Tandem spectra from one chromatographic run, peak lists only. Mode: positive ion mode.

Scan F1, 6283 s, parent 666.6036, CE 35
peak 649.735 / 999
peak 648.868 / 678
peak 386.457 / 438
peak 618.408 / 410
peak 617.517 / 356
peak 451.523 / 291
peak 595.738 / 275
peak 521.630 / 258
peak 231.093 / 256
peak 636.299 / 254
peak 355.276 / 225
peak 477.184 / 194
peak 632.178 / 192
peak 553.331 / 190
peak 532.629 / 183
peak 351.308 / 181
peak 522.654 / 176
peak 611.672 / 173

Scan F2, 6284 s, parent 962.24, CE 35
peak 709.584 / 999
peak 945.518 / 906
peak 715.906 / 817
peak 912.852 / 797
peak 884.083 / 744
peak 833.649 / 645
peak 812.781 / 552
peak 840.791 / 458
peak 943.883 / 340
peak 913.472 / 315
peak 362.420 / 305
peak 897.931 / 281
peak 549.589 / 268
peak 424.225 / 268
peak 869.343 / 253
peak 904.177 / 249
peak 375.220 / 241
peak 445.206 / 241

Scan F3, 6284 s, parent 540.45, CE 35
peak 523.491 / 999
peak 509.361 / 298
peak 491.092 / 289
peak 522.696 / 197
peak 389.355 / 154
peak 279.120 / 71
peak 477.369 / 68
peak 447.232 / 67
peak 419.254 / 66
peak 202.135 / 65
peak 507.838 / 57
peak 466.563 / 56
peak 263.093 / 40
peak 316.014 / 38
peak 254.981 / 34
peak 369.057 / 33
peak 327.312 / 31
peak 407.917 / 29

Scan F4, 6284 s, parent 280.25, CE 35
peak 249.081 / 999
peak 262.234 / 22

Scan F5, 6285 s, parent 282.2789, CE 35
peak 265.214 / 999
peak 247.196 / 914
peak 163.076 / 65
peak 149.038 / 53
peak 151.093 / 42
peak 170.136 / 40
peak 165.057 / 40
peak 177.192 / 37
peak 135.102 / 37
peak 184.069 / 35
peak 191.100 / 32
peak 212.240 / 30
peak 251.195 / 28
peak 180.936 / 25
peak 137.123 / 23
peak 156.166 / 23
peak 108.939 / 22
peak 127.958 / 21

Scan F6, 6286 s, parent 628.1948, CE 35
peak 611.407 / 999
peak 610.765 / 215
peak 578.836 / 167
peak 596.723 / 147
peak 371.049 / 126
peak 577.746 / 100
peak 609.980 / 99
peak 592.922 / 72
peak 534.933 / 61
peak 478.239 / 60
peak 560.701 / 60
peak 507.289 / 55
peak 222.751 / 54
peak 559.781 / 53
peak 270.014 / 53
peak 457.455 / 52
peak 516.501 / 47
peak 418.721 / 44

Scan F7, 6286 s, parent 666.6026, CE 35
peak 648.852 / 999
peak 636.505 / 746
peak 593.291 / 487
peak 305.053 / 464
peak 609.279 / 376
peak 617.596 / 363
peak 650.297 / 325
peak 279.014 / 244
peak 634.421 / 207
peak 567.488 / 174
peak 317.286 / 158
peak 457.524 / 156
peak 597.329 / 155
peak 618.499 / 135
peak 368.124 / 132
peak 642.662 / 130
peak 343.285 / 97
peak 430.472 / 89

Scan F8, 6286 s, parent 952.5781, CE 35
peak 935.330 / 999
peak 831.658 / 306
peak 860.346 / 223
peak 934.700 / 221
peak 888.945 / 217
peak 329.196 / 135
peak 441.290 / 82
peak 903.292 / 55
peak 726.698 / 48
peak 653.360 / 45
peak 884.826 / 45
peak 837.799 / 43
peak 892.797 / 41
peak 491.043 / 38
peak 333.015 / 35
peak 637.319 / 24

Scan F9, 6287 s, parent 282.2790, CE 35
peak 265.234 / 999
peak 247.174 / 663
peak 149.103 / 50
peak 163.111 / 42
peak 184.100 / 42
peak 212.220 / 36
peak 177.192 / 34
peak 135.068 / 31
peak 165.028 / 29
peak 110.985 / 29
peak 170.179 / 28
peak 226.267 / 24
peak 191.214 / 20

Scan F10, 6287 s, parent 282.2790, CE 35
peak 266.287 / 999
peak 247.807 / 222
peak 213.253 / 49
peak 178.138 / 46
peak 182.085 / 36
peak 227.238 / 35
peak 135.094 / 33
peak 171.217 / 28
peak 210.187 / 25
peak 142.129 / 25
peak 108.961 / 25
peak 199.111 / 24
peak 139.076 / 23
peak 252.286 / 23
peak 226.158 / 21
peak 156.856 / 21
peak 111.969 / 20
peak 191.225 / 20

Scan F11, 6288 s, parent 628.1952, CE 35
peak 611.364 / 999
peak 370.974 / 156
peak 610.734 / 147
peak 609.773 / 144
peak 507.527 / 136
peak 543.689 / 122
peak 578.788 / 113
peak 477.398 / 112
peak 223.196 / 108
peak 596.201 / 107
peak 329.397 / 97
peak 592.177 / 96
peak 207.154 / 80
peak 429.276 / 73
peak 597.004 / 68
peak 225.015 / 65
peak 523.140 / 62
peak 479.468 / 58

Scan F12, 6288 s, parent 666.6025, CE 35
peak 617.745 / 999
peak 649.758 / 875
peak 618.731 / 739
peak 631.311 / 561
peak 379.358 / 534
peak 625.828 / 524
peak 632.037 / 480
peak 648.983 / 443
peak 515.681 / 392
peak 386.398 / 342
peak 415.266 / 328
peak 457.362 / 256
peak 639.359 / 224
peak 454.556 / 194
peak 493.212 / 190
peak 523.884 / 185
peak 581.867 / 178
peak 479.057 / 146

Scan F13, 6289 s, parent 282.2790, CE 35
peak 266.260 / 999
peak 248.314 / 743
peak 265.251 / 120
peak 247.283 / 76
peak 164.131 / 43
peak 178.183 / 42
peak 185.174 / 36
peak 199.109 / 33
peak 137.149 / 28
peak 136.073 / 28
peak 109.018 / 26
peak 135.043 / 25

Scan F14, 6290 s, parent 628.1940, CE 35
peak 611.402 / 999
peak 610.675 / 378
peak 371.166 / 141
peak 583.308 / 118
peak 596.277 / 118
peak 445.173 / 117
peak 560.563 / 104
peak 541.619 / 99
peak 527.584 / 95
peak 267.118 / 94
peak 458.092 / 91
peak 391.344 / 78
peak 593.396 / 77
peak 579.463 / 76
peak 375.121 / 72
peak 316.140 / 69
peak 399.137 / 64
peak 609.317 / 63

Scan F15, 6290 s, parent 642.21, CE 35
peak 371.003 / 999
peak 355.082 / 616
peak 444.943 / 566
peak 429.046 / 252
peak 611.298 / 223
peak 624.599 / 223
peak 223.143 / 182
peak 592.471 / 167
peak 623.461 / 126
peak 206.977 / 125
peak 610.374 / 123
peak 593.313 / 101
peak 296.998 / 99
peak 451.361 / 99
peak 507.320 / 95
peak 403.473 / 89
peak 267.195 / 86
peak 375.143 / 77

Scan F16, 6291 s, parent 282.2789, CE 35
peak 266.320 / 999
peak 213.186 / 79
peak 154.121 / 39
peak 196.232 / 39
peak 224.739 / 27
peak 184.203 / 24
peak 141.984 / 22
peak 182.890 / 22
peak 165.038 / 21
peak 210.210 / 21
peak 223.894 / 20
peak 140.170 / 20

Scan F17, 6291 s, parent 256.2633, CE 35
peak 101.999 / 999
peak 88.061 / 990
peak 116.017 / 421
peak 130.023 / 409
peak 186.016 / 271
peak 214.257 / 259
peak 120.968 / 137
peak 158.039 / 126
peak 96.911 / 115
peak 109.144 / 109
peak 85.043 / 95
peak 94.919 / 94
peak 200.223 / 90
peak 149.156 / 90
peak 224.895 / 73
peak 125.016 / 67
peak 102.946 / 66
peak 236.999 / 49

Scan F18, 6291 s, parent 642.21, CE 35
peak 371.041 / 999
peak 355.119 / 891
peak 445.027 / 624
peak 593.239 / 297
peak 611.319 / 278
peak 267.066 / 193
peak 507.311 / 193
peak 429.107 / 183
peak 625.276 / 172
peak 223.034 / 136
peak 592.224 / 109
peak 624.372 / 96
peak 623.562 / 89
peak 283.162 / 83
peak 281.193 / 70
peak 296.826 / 60
peak 408.005 / 50
peak 191.078 / 49

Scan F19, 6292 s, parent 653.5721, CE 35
peak 636.716 / 999
peak 622.404 / 903
peak 635.717 / 754
peak 403.419 / 521
peak 523.436 / 504
peak 617.612 / 440
peak 565.401 / 411
peak 443.162 / 402
peak 603.188 / 386
peak 401.186 / 374
peak 604.442 / 368
peak 603.810 / 349
peak 205.244 / 318
peak 389.395 / 313
peak 557.063 / 301
peak 221.191 / 300
peak 270.133 / 292
peak 634.694 / 286

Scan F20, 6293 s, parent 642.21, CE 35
peak 370.919 / 999
peak 355.045 / 590
peak 445.030 / 272
peak 538.386 / 175
peak 507.198 / 175
peak 592.265 / 169
peak 567.113 / 130
peak 429.074 / 128
peak 574.631 / 124
peak 611.090 / 87
peak 266.988 / 82
peak 625.078 / 71
peak 565.494 / 67
peak 207.048 / 60
peak 211.113 / 59
peak 341.355 / 59
peak 296.953 / 58
peak 488.493 / 58

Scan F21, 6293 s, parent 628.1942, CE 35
peak 611.319 / 999
peak 597.522 / 121
peak 612.456 / 108
peak 596.801 / 84
peak 495.474 / 62
peak 580.710 / 59
peak 417.931 / 58
peak 299.114 / 57
peak 497.566 / 52
peak 560.290 / 46
peak 476.950 / 43
peak 298.187 / 41
peak 545.623 / 35
peak 411.373 / 34
peak 457.194 / 33
peak 433.416 / 31
peak 307.327 / 31
peak 583.189 / 31

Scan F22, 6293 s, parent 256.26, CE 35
peak 87.972 / 999
peak 101.972 / 878
peak 116.065 / 591
peak 186.139 / 515
peak 130.150 / 340
peak 172.182 / 289
peak 96.948 / 260
peak 238.239 / 231
peak 135.168 / 188
peak 143.984 / 183
peak 228.105 / 165
peak 158.090 / 142
peak 82.917 / 133
peak 74.077 / 108
peak 84.877 / 98
peak 225.065 / 77
peak 92.942 / 65
peak 109.060 / 65

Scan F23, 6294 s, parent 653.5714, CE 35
peak 603.915 / 999
peak 636.445 / 790
peak 604.544 / 732
peak 635.316 / 693
peak 471.529 / 571
peak 486.031 / 449
peak 371.228 / 424
peak 461.514 / 374
peak 372.285 / 361
peak 586.230 / 351
peak 572.609 / 327
peak 326.236 / 289
peak 296.331 / 259
peak 573.434 / 249
peak 201.006 / 230
peak 359.419 / 229
peak 355.401 / 225
peak 609.054 / 225

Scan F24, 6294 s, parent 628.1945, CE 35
peak 611.287 / 999
peak 612.337 / 209
peak 579.164 / 161
peak 561.424 / 88
peak 597.220 / 83
peak 477.131 / 72
peak 593.124 / 70
peak 372.284 / 68
peak 580.234 / 64
peak 507.395 / 60
peak 327.393 / 55
peak 371.445 / 55
peak 610.247 / 48
peak 501.421 / 45
peak 506.747 / 44
peak 570.388 / 39
peak 551.448 / 38
peak 593.923 / 34

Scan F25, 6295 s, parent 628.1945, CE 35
peak 611.815 / 999
peak 594.887 / 731
peak 613.391 / 560
peak 612.612 / 448
peak 580.676 / 387
peak 372.958 / 310
peak 422.232 / 258
peak 433.442 / 234
peak 502.872 / 214
peak 357.270 / 210
peak 548.119 / 190
peak 480.956 / 180
peak 371.855 / 169
peak 530.652 / 141
peak 542.289 / 131
peak 553.254 / 129
peak 508.464 / 127
peak 430.899 / 124

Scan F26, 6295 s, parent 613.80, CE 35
peak 596.112 / 999
peak 543.687 / 216
peak 564.246 / 215
peak 582.213 / 168
peak 479.057 / 123
peak 583.463 / 114
peak 578.303 / 107
peak 288.174 / 90
peak 357.227 / 82
peak 570.557 / 77
peak 546.428 / 76
peak 521.158 / 73
peak 577.388 / 72
peak 400.994 / 71
peak 463.308 / 71
peak 339.365 / 66
peak 459.535 / 64
peak 524.295 / 57

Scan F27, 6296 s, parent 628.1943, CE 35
peak 611.252 / 999
peak 612.300 / 361
peak 610.492 / 202
peak 561.506 / 139
peak 579.383 / 124
peak 593.273 / 90
peak 371.294 / 88
peak 578.722 / 84
peak 568.234 / 78
peak 347.271 / 78
peak 597.202 / 78
peak 598.296 / 75
peak 416.961 / 70
peak 507.197 / 69
peak 395.252 / 67
peak 562.366 / 62
peak 583.460 / 60
peak 449.541 / 58

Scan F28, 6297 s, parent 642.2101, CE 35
peak 372.086 / 999
peak 611.244 / 753
peak 625.287 / 525
peak 593.610 / 511
peak 371.126 / 495
peak 356.241 / 491
peak 355.153 / 428
peak 507.127 / 371
peak 430.205 / 356
peak 445.087 / 318
peak 433.002 / 313
peak 557.413 / 289
peak 445.954 / 218
peak 267.009 / 174
peak 223.085 / 159
peak 281.035 / 152
peak 491.021 / 149
peak 576.190 / 149

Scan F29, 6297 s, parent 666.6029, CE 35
peak 648.609 / 999
peak 617.464 / 977
peak 649.393 / 557
peak 634.458 / 554
peak 612.873 / 521
peak 581.252 / 431
peak 603.122 / 427
peak 599.519 / 400
peak 413.182 / 363
peak 317.031 / 317
peak 550.440 / 304
peak 251.248 / 247
peak 541.380 / 247
peak 403.207 / 245
peak 443.335 / 244
peak 539.313 / 243
peak 469.575 / 235
peak 465.357 / 231

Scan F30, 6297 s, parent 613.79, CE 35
peak 595.975 / 999
peak 550.643 / 371
peak 193.094 / 369
peak 262.999 / 302
peak 299.102 / 263
peak 425.238 / 258
peak 546.249 / 240
peak 596.676 / 185
peak 501.322 / 176
peak 440.241 / 157
peak 307.193 / 146
peak 403.867 / 142
peak 538.096 / 140
peak 447.941 / 137
peak 582.360 / 132
peak 479.147 / 128
peak 346.024 / 126
peak 564.058 / 126

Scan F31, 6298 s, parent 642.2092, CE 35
peak 611.126 / 999
peak 372.228 / 904
peak 356.149 / 751
peak 371.103 / 712
peak 593.434 / 336
peak 625.493 / 233
peak 340.791 / 230
peak 266.992 / 218
peak 624.458 / 202
peak 433.503 / 200
peak 445.170 / 192
peak 223.176 / 170
peak 607.217 / 162
peak 429.763 / 154
peak 287.141 / 142
peak 508.420 / 138
peak 491.292 / 130
peak 576.567 / 125

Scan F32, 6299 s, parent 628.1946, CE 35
peak 612.420 / 999
peak 611.797 / 507
peak 580.352 / 356
peak 455.408 / 137
peak 613.405 / 127
peak 594.017 / 125
peak 562.462 / 117
peak 581.386 / 102
peak 354.979 / 90
peak 372.867 / 85
peak 483.343 / 84
peak 599.458 / 83
peak 544.216 / 81
peak 539.576 / 73
peak 598.226 / 71
peak 366.413 / 68
peak 496.000 / 66
peak 563.391 / 61

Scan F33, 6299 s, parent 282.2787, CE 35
peak 267.206 / 999
peak 266.229 / 190
peak 228.180 / 57
peak 154.038 / 50
peak 195.931 / 45
peak 182.091 / 40
peak 151.137 / 39
peak 172.174 / 39
peak 164.005 / 38
peak 123.995 / 32
peak 242.125 / 31
peak 97.035 / 28
peak 199.826 / 28
peak 137.027 / 27
peak 152.940 / 27
peak 129.015 / 26
peak 165.986 / 25
peak 178.037 / 25

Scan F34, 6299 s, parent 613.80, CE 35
peak 596.243 / 999
peak 339.296 / 328
peak 564.559 / 283
peak 563.818 / 195
peak 553.913 / 160
peak 287.015 / 128
peak 567.492 / 119
peak 357.345 / 116
peak 294.235 / 107
peak 539.232 / 99
peak 595.342 / 98
peak 522.435 / 96
peak 583.362 / 93
peak 526.442 / 91
peak 191.160 / 90
peak 405.302 / 88
peak 391.351 / 86
peak 540.616 / 86

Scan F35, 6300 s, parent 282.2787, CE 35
peak 267.234 / 999
peak 249.283 / 638
peak 266.272 / 256
peak 248.272 / 201
peak 172.113 / 64
peak 213.256 / 39
peak 214.179 / 35
peak 165.033 / 27
peak 150.102 / 26
peak 125.047 / 24
peak 227.215 / 23
peak 151.070 / 20

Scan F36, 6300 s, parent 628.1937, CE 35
peak 612.188 / 999
peak 580.524 / 172
peak 562.331 / 153
peak 598.277 / 149
peak 371.300 / 122
peak 465.246 / 119
peak 556.631 / 116
peak 355.346 / 114
peak 459.311 / 104
peak 594.944 / 100
peak 613.254 / 97
peak 372.320 / 96
peak 611.134 / 94
peak 597.017 / 92
peak 523.239 / 84
peak 389.153 / 78
peak 419.375 / 78
peak 376.447 / 77

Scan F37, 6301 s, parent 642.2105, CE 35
peak 372.041 / 999
peak 625.187 / 580
peak 611.386 / 477
peak 356.148 / 410
peak 370.960 / 393
peak 593.583 / 387
peak 612.471 / 371
peak 355.262 / 340
peak 445.966 / 292
peak 444.857 / 219
peak 508.512 / 182
peak 357.373 / 147
peak 557.321 / 140
peak 342.098 / 135
peak 507.105 / 125
peak 463.345 / 124
peak 480.533 / 122
peak 484.592 / 106

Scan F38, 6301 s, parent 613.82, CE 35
peak 596.468 / 999
peak 595.566 / 329
peak 233.190 / 297
peak 564.289 / 248
peak 374.937 / 229
peak 568.222 / 184
peak 489.521 / 177
peak 314.262 / 174
peak 510.127 / 147
peak 505.376 / 132
peak 522.639 / 127
peak 225.911 / 125
peak 439.493 / 122
peak 211.096 / 118
peak 275.296 / 115
peak 566.336 / 110
peak 445.433 / 103
peak 582.982 / 98

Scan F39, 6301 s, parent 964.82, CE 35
peak 946.497 / 999
peak 884.506 / 819
peak 575.860 / 818
peak 691.286 / 714
peak 863.271 / 554
peak 851.935 / 502
peak 744.875 / 480
peak 890.824 / 388
peak 682.891 / 363
peak 878.688 / 347
peak 896.996 / 344
peak 842.055 / 338
peak 595.348 / 309
peak 406.131 / 308
peak 613.520 / 289
peak 681.841 / 288
peak 879.879 / 287
peak 672.586 / 274

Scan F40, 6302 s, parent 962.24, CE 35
peak 581.148 / 999

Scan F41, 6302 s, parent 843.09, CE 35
peak 695.389 / 999
peak 427.105 / 846
peak 324.878 / 473
peak 231.753 / 360

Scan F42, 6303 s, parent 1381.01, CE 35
peak 1209.910 / 999

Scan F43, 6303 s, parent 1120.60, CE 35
peak 716.707 / 999
peak 779.353 / 230
peak 887.563 / 187

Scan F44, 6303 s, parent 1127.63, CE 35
peak 1025.276 / 999

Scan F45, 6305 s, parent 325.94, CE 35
peak 284.886 / 999
peak 269.223 / 519
peak 245.067 / 195
peak 264.784 / 125
peak 193.185 / 97
peak 316.670 / 76
peak 309.280 / 29

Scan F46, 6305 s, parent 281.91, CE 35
peak 240.932 / 999
peak 265.185 / 431
peak 247.261 / 284
peak 272.303 / 70
peak 199.961 / 57
peak 191.010 / 29
peak 135.057 / 23
peak 198.227 / 23

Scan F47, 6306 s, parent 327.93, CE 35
peak 286.858 / 999
peak 318.720 / 454
peak 306.969 / 387
peak 282.199 / 380
peak 283.017 / 199
peak 265.851 / 196
peak 286.014 / 136
peak 316.024 / 134
peak 301.025 / 127
peak 283.686 / 124
peak 132.862 / 102
peak 267.032 / 92
peak 299.863 / 89
peak 154.829 / 66
peak 237.130 / 58
peak 110.991 / 57
peak 117.835 / 52
peak 308.953 / 49

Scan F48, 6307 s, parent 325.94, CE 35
peak 269.179 / 999
peak 284.780 / 367
peak 270.288 / 121
peak 238.006 / 70
peak 311.183 / 59
peak 297.077 / 56
peak 280.002 / 54
peak 304.991 / 47
peak 303.033 / 46
peak 212.894 / 46
peak 281.828 / 43
peak 309.374 / 37
peak 305.792 / 34
peak 307.013 / 31
peak 143.123 / 28
peak 317.233 / 24

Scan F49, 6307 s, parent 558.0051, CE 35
peak 439.187 / 999
peak 516.545 / 666
peak 540.127 / 468
peak 499.002 / 460
peak 543.579 / 373
peak 468.445 / 251
peak 282.178 / 246
peak 535.390 / 225
peak 480.692 / 221
peak 526.912 / 203
peak 486.374 / 191
peak 498.149 / 171
peak 549.604 / 161
peak 500.143 / 157
peak 496.012 / 156
peak 459.429 / 133
peak 518.573 / 130
peak 527.965 / 126

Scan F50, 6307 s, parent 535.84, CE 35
peak 527.137 / 999
peak 522.943 / 542
peak 494.548 / 538
peak 508.716 / 534
peak 504.405 / 383
peak 489.338 / 311
peak 500.071 / 305
peak 526.278 / 301
peak 518.149 / 265
peak 326.210 / 234
peak 474.077 / 232
peak 512.847 / 231
peak 514.314 / 217
peak 353.938 / 213
peak 531.803 / 209
peak 497.677 / 195
peak 491.857 / 190
peak 517.416 / 189

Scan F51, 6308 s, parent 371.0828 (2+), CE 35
peak 329.829 / 999
peak 347.790 / 161
peak 290.105 / 70
peak 330.756 / 35
peak 348.768 / 29
peak 289.203 / 26
peak 349.972 / 21

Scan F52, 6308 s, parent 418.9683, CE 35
peak 397.893 / 999
peak 390.045 / 720
peak 400.352 / 412
peak 390.946 / 411
peak 358.025 / 403
peak 393.059 / 379
peak 405.659 / 371
peak 394.336 / 359
peak 321.806 / 239
peak 409.408 / 232
peak 398.979 / 216
peak 403.771 / 216
peak 365.690 / 197
peak 370.654 / 185
peak 407.392 / 170
peak 382.785 / 165
peak 359.071 / 154
peak 402.293 / 140

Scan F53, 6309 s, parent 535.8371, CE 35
peak 516.922 / 999
peak 494.921 / 780
peak 518.141 / 716
peak 494.293 / 668
peak 429.780 / 655
peak 512.244 / 404
peak 489.826 / 398
peak 500.593 / 335
peak 514.989 / 313
peak 529.663 / 296
peak 492.091 / 274
peak 436.737 / 256
peak 521.015 / 252
peak 522.871 / 239
peak 451.004 / 239
peak 454.010 / 222
peak 513.862 / 211
peak 424.023 / 203

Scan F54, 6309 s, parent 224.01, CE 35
peak 182.944 / 999
peak 200.842 / 79

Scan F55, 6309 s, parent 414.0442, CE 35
peak 324.017 / 999
peak 396.099 / 96
peak 294.192 / 47
peak 395.188 / 39
peak 370.069 / 35
peak 367.943 / 35
peak 393.432 / 26
peak 372.985 / 22

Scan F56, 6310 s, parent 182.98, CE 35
peak 139.038 / 999
peak 142.924 / 242
peak 171.068 / 167
peak 154.837 / 156
peak 138.081 / 117
peak 165.095 / 114
peak 155.932 / 81
peak 152.954 / 58
peak 125.994 / 55
peak 108.943 / 43
peak 98.018 / 35
peak 111.963 / 33
peak 167.977 / 24

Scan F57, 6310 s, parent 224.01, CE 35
peak 182.942 / 999
peak 200.943 / 73

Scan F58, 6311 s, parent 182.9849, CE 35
peak 141.857 / 999

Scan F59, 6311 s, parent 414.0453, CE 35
peak 324.060 / 999
peak 294.060 / 232
peak 396.036 / 144
peak 372.914 / 142
peak 405.005 / 117
peak 392.758 / 103
peak 400.315 / 87
peak 368.209 / 85
peak 402.953 / 76
peak 385.459 / 73
peak 392.060 / 68
peak 340.891 / 66
peak 370.790 / 63
peak 354.103 / 62
peak 384.330 / 62
peak 339.924 / 54
peak 395.344 / 51
peak 393.404 / 50

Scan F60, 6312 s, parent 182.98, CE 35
peak 141.834 / 999

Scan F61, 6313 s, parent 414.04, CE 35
peak 324.095 / 999
peak 393.086 / 350
peak 339.963 / 291
peak 372.877 / 287
peak 384.433 / 249
peak 399.860 / 248
peak 294.058 / 240
peak 395.288 / 175
peak 402.293 / 137
peak 396.072 / 115
peak 410.176 / 113
peak 405.382 / 102
peak 327.351 / 94
peak 400.894 / 83
peak 377.252 / 69
peak 352.765 / 68
peak 367.780 / 64
peak 340.895 / 63

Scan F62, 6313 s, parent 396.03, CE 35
peak 276.103 / 999
peak 305.961 / 869
peak 336.058 / 619
peak 355.780 / 566
peak 378.087 / 535
peak 365.862 / 346
peak 233.955 / 346
peak 375.082 / 284
peak 354.892 / 279
peak 350.191 / 236
peak 382.852 / 206
peak 375.805 / 158
peak 381.904 / 151
peak 329.957 / 146
peak 277.087 / 118
peak 360.080 / 114
peak 373.708 / 103
peak 388.321 / 94

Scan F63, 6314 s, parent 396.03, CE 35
peak 276.038 / 999
peak 305.959 / 944
peak 377.965 / 634
peak 355.911 / 509
peak 233.981 / 451
peak 365.988 / 247
peak 374.943 / 242
peak 372.671 / 233
peak 336.004 / 223
peak 386.399 / 208
peak 354.802 / 155
peak 337.192 / 89
peak 360.153 / 85
peak 347.917 / 70
peak 260.001 / 65
peak 338.074 / 57
peak 381.946 / 56
peak 350.215 / 55

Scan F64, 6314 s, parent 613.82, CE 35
peak 600.273 / 999
peak 592.565 / 993
peak 604.097 / 972
peak 599.625 / 946
peak 553.773 / 827
peak 531.543 / 654
peak 591.381 / 624
peak 572.542 / 608
peak 542.823 / 576
peak 518.381 / 525
peak 549.147 / 521
peak 594.862 / 470
peak 495.260 / 428
peak 593.355 / 357
peak 558.718 / 309
peak 545.747 / 290
peak 451.955 / 240
peak 567.903 / 218

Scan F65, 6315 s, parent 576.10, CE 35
peak 534.700 / 999
peak 554.816 / 564
peak 555.452 / 408
peak 557.721 / 351
peak 561.519 / 293
peak 486.092 / 263
peak 527.767 / 213
peak 395.992 / 198
peak 529.409 / 181
peak 552.153 / 171
peak 537.638 / 143
peak 542.656 / 135
peak 548.127 / 121
peak 532.823 / 105
peak 545.188 / 104
peak 531.992 / 102
peak 546.434 / 98
peak 523.215 / 95

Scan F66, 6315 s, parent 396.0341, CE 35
peak 275.964 / 999
peak 355.910 / 477
peak 377.934 / 435
peak 306.106 / 432
peak 355.217 / 333
peak 233.976 / 307
peak 381.658 / 231
peak 336.031 / 197
peak 375.365 / 187
peak 366.123 / 154
peak 317.992 / 123
peak 337.093 / 113
peak 345.847 / 102
peak 368.969 / 100
peak 377.239 / 93
peak 384.066 / 76
peak 342.137 / 73
peak 382.459 / 68

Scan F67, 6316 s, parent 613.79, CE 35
peak 593.072 / 999
peak 523.623 / 729
peak 583.736 / 719
peak 601.405 / 461
peak 411.903 / 417
peak 530.790 / 389
peak 568.077 / 226
peak 401.865 / 205
peak 488.720 / 203
peak 449.099 / 179
peak 590.353 / 160
peak 546.873 / 113
peak 605.326 / 113
peak 554.944 / 87
peak 509.305 / 85
peak 518.999 / 77

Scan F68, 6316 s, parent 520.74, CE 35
peak 479.734 / 999
peak 509.131 / 70
peak 500.376 / 62
peak 502.834 / 62
peak 506.329 / 38
peak 512.704 / 38
peak 502.189 / 35
peak 511.339 / 29
peak 444.030 / 27
peak 476.896 / 24
peak 491.237 / 22
peak 492.674 / 21

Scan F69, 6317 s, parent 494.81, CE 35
peak 453.817 / 999
peak 473.677 / 171
peak 474.709 / 144
peak 471.371 / 132
peak 485.288 / 84
peak 476.131 / 71
peak 480.773 / 65
peak 483.396 / 59
peak 463.722 / 36
peak 448.833 / 32
peak 486.174 / 32
peak 472.655 / 30
peak 479.414 / 30

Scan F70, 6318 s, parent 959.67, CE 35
peak 943.384 / 999
peak 830.695 / 755
peak 870.624 / 643
peak 787.290 / 429
peak 912.594 / 334
peak 885.268 / 295
peak 868.499 / 242
peak 730.764 / 189
peak 886.390 / 125

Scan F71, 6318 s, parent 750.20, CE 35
peak 653.587 / 999
peak 712.581 / 994
peak 726.563 / 928
peak 729.199 / 700
peak 659.693 / 614
peak 735.930 / 571
peak 706.243 / 520
peak 724.124 / 461
peak 722.825 / 206

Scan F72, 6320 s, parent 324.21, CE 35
peak 268.200 / 999
peak 287.979 / 164
peak 234.023 / 113
peak 305.894 / 110
peak 269.891 / 44
peak 314.822 / 36
peak 309.277 / 29
peak 257.818 / 20

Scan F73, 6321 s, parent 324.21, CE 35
peak 268.218 / 999
peak 287.925 / 133
peak 233.933 / 87
peak 306.055 / 57
peak 212.082 / 36
peak 269.891 / 35
peak 312.687 / 32
peak 315.293 / 28
peak 257.852 / 20
peak 309.088 / 20

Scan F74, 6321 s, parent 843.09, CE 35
peak 713.829 / 999
peak 820.235 / 992
peak 798.583 / 725
peak 727.569 / 666
peak 769.678 / 661
peak 714.473 / 523
peak 708.498 / 501
peak 800.850 / 456
peak 663.013 / 388
peak 709.124 / 276
peak 471.565 / 265
peak 794.751 / 233
peak 825.200 / 200
peak 807.452 / 190
peak 576.740 / 165
peak 768.273 / 127
peak 484.958 / 127

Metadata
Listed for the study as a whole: food metagenome, blank sample
Instrument: LTQ-FT (Thermo Fisher Scientific)
Sample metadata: organism: food metagenome; food: Lactic acid bacteria beverages
Project: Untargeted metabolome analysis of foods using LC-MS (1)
